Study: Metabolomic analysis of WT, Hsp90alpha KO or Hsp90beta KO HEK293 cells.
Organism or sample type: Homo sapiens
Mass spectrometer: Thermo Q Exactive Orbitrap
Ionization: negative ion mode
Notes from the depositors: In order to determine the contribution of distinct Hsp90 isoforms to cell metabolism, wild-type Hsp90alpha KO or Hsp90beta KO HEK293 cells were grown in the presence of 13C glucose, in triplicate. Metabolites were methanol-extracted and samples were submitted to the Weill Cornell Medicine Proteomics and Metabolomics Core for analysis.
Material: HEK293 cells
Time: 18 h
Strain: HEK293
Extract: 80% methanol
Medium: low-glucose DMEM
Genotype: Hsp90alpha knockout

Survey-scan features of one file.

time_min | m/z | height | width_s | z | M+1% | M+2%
13.04 | 182.021 | 5.9e4 | 216 | - | - | -
13.04 | 172.098 | 5.5e4 | 22 | - | - | -
13.04 | 140.072 | 5.3e4 | 20 | - | - | -
13.04 | 799.933 | 4.3e4 | 5 | - | - | -
13.04 | 128.018 | 3.2e4 | 14 | - | - | -
13.06 | 701.952 | 2.3e5 | 17 | - | - | -
13.06 | 723.932 | 1.2e5 | 33 | - | - | -
13.06 | 123.056 | 9.7e4 | 292 | - | - | -
13.06 | 821.912 | 6.7e4 | 7 | - | - | -
13.06 | 706.968 | 6.1e4 | 22 | - | - | -
13.06 | 127.077 | 5.1e4 | 27 | - | - | -
13.06 | 157.014 | 4.9e4 | 27 | - | - | -
13.06 | 268.916 | 4.4e4 | 7 | - | - | -
13.08 | 609.990 | 6.7e4 | 22 | - | - | -
13.08 | 138.031 | 6.1e4 | 14 | - | - | -
13.08 | 739.899 | 5.4e4 | 18 | - | - | -
13.08 | 128.072 | 5.2e4 | 35 | - | - | -
13.08 | 88.012 | 4.4e4 | 21 | - | - | -
13.08 | 392.904 | 4.1e4 | 15 | - | - | -
13.10 | 303.012 | 2.2e5 | 12 | - | - | -
13.10 | 319.044 | 2.2e5 | 16 | - | - | -
13.10 | 362.051 | 1.2e5 | 13 | - | - | -
13.10 | 139.017 | 7.7e4 | 34 | - | - | -
13.10 | 152.083 | 4.1e4 | 10 | - | - | -
13.12 | 641.918 | 8.4e4 | 27 | - | - | -
13.12 | 296.994 | 7.3e4 | 7 | - | - | -
13.12 | 139.051 | 7.0e4 | 56 | - | - | -
13.12 | 169.062 | 7.0e4 | 286 | - | - | -
13.12 | 134.025 | 6.7e4 | 46 | - | - | -
13.12 | 607.981 | 5.7e4 | 10 | - | - | -
13.12 | 119.054 | 4.6e4 | 25 | - | - | -
13.12 | 114.003 | 4.2e4 | 17 | - | - | -
13.14 | 210.008 | 4.4e5 | 13 | - | - | -
13.14 | 312.464 | 3.0e5 | 13 | 2 | 40 | -
13.14 | 118.014 | 1.2e5 | 17 | - | - | -
13.14 | 253.494 | 1.2e5 | 18 | - | - | -
13.14 | 605.974 | 1.1e5 | 26 | - | - | -
13.14 | 73.912 | 7.6e4 | 9 | - | - | -
13.14 | 162.031 | 6.8e4 | 296 | - | - | -
13.14 | 284.268 | 6.4e4 | 148 | - | - | -
